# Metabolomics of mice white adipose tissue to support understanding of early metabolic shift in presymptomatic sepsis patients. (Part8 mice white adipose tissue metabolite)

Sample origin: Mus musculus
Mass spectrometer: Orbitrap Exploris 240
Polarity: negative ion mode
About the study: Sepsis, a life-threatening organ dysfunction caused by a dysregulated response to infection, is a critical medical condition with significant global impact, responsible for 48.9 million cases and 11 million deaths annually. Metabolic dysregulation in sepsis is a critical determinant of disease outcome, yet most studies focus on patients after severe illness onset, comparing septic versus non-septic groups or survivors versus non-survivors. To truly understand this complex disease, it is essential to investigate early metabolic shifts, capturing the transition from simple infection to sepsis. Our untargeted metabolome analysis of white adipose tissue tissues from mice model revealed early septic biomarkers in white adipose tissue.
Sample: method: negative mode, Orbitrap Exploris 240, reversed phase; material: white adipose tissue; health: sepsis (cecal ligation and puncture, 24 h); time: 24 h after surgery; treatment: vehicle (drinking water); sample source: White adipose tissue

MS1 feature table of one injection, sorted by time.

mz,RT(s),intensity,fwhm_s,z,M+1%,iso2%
344.866,106,6.7e4,13,1,17,46
163.941,106,1.4e5,26,-,-,-
199.899,106,1.2e5,11,-,-,-
511.793,106,8.0e4,11,-,-,-
251.913,106,7.5e4,3,-,-,-
261.942,106,5.9e4,3,-,-,-
197.902,107,4.2e5,9,-,-,-
100.934,107,4.1e5,3,-,-,-
230.115,107,3.0e5,4,1,10,-
129.936,107,2.6e5,3,-,-,-
116.928,107,2.4e5,10,-,-,-
161.850,107,2.2e5,10,-,-,-
219.863,107,1.6e5,10,-,-,-
123.902,107,1.4e5,14,-,-,-
101.941,107,1.4e5,26,-,-,-
233.930,107,1.3e5,28,-,-,-
153.912,107,1.2e5,9,-,-,-
238.875,107,1.1e5,9,-,-,-
179.936,107,1.1e5,11,-,-,-
189.870,107,1.1e5,9,-,-,-
173.926,107,1.0e5,3,-,-,-
144.923,107,1.0e5,9,-,-,-
223.902,107,9.9e4,10,-,-,-
213.873,107,9.7e4,9,-,-,-
123.878,107,8.7e4,9,-,-,-
119.907,107,8.3e4,6,-,-,-
293.885,107,8.1e4,9,-,-,-
85.947,107,7.8e4,3,-,-,-
248.904,107,7.4e4,7,-,-,-
91.912,107,7.2e4,11,-,-,-
228.846,107,7.2e4,9,-,-,-
143.884,107,6.8e4,10,-,-,-
265.890,107,6.6e4,9,-,-,-
283.856,107,5.8e4,8,-,-,-
303.913,107,5.7e4,8,-,-,-
199.038,108,1.7e5,4,-,-,-
274.859,108,6.9e4,29,-,-,-
421.969,109,5.8e4,3,-,-,-
226.996,109,3.5e5,4,-,-,-
173.009,109,1.6e5,4,-,-,-
228.993,109,1.3e5,4,-,-,-
232.931,109,1.2e5,10,-,-,-
99.009,109,1.1e5,4,-,-,-
143.935,109,9.2e4,25,-,-,-
319.028,109,6.1e4,8,-,-,-
191.020,109,5.7e4,5,-,-,-
270.010,110,3.7e5,3,1,12,-
251.973,110,3.3e5,3,-,-,-
419.933,110,3.2e5,4,1,20,-
403.141,110,2.4e5,3,-,-,-
400.055,110,2.4e5,3,-,-,-
449.147,110,2.3e5,3,-,-,-
250.965,110,2.2e5,4,-,-,-
446.061,110,2.0e5,3,1,15,-
330.072,110,1.6e5,3,-,-,-
126.881,110,1.6e5,8,-,-,-
241.945,110,1.3e5,3,-,-,-
349.119,110,1.3e5,3,-,-,-
407.016,110,1.1e5,3,-,-,-
253.970,110,1.1e5,3,-,-,-
242.015,110,1.0e5,3,-,-,-
307.000,110,8.8e4,3,-,-,-
653.940,110,8.5e4,3,1,41,-
373.927,110,8.2e4,3,1,22,-
205.968,110,7.7e4,3,-,-,-
208.972,110,7.5e4,3,-,-,-
243.941,110,7.2e4,3,-,-,-
286.062,110,7.1e4,3,-,-,-
103.920,110,7.0e4,4,-,-,-
329.989,110,6.9e4,3,-,-,-
324.036,110,6.4e4,3,-,-,-
517.134,110,6.4e4,3,-,-,-
407.932,110,6.1e4,4,-,-,-
278.049,110,6.1e4,3,-,-,-
258.999,110,5.8e4,3,-,-,-
287.002,110,5.8e4,5,-,-,-
232.041,110,5.6e4,4,-,-,-
328.982,111,1.7e5,5,-,-,-
240.937,111,1.5e5,4,-,-,-
242.934,111,9.9e4,4,-,-,-
582.866,111,9.7e4,4,1,28,-
252.962,111,8.0e4,3,-,-,-
374.987,111,6.7e4,4,-,-,-
276.139,111,6.3e4,3,-,-,-
276.913,111,6.0e4,3,-,-,-
318.953,111,5.7e4,4,-,-,-
273.972,111,5.7e4,3,-,-,-
128.878,111,1.1e5,18,-,-,-
475.180,111,6.7e4,3,-,-,-
665.215,112,6.7e4,2,-,-,-
711.221,112,5.9e4,2,1,28,-
339.838,113,8.2e4,13,-,-,-
381.091,113,1.9e5,3,-,-,-
422.954,113,1.2e5,3,-,-,-
329.966,114,1.9e5,3,-,-,-
348.026,114,1.5e5,3,-,-,-
173.093,114,1.0e5,3,-,-,-
305.029,114,6.6e4,3,-,-,-
272.173,115,3.5e5,3,1,12,-
348.859,115,1.8e5,29,-,-,-
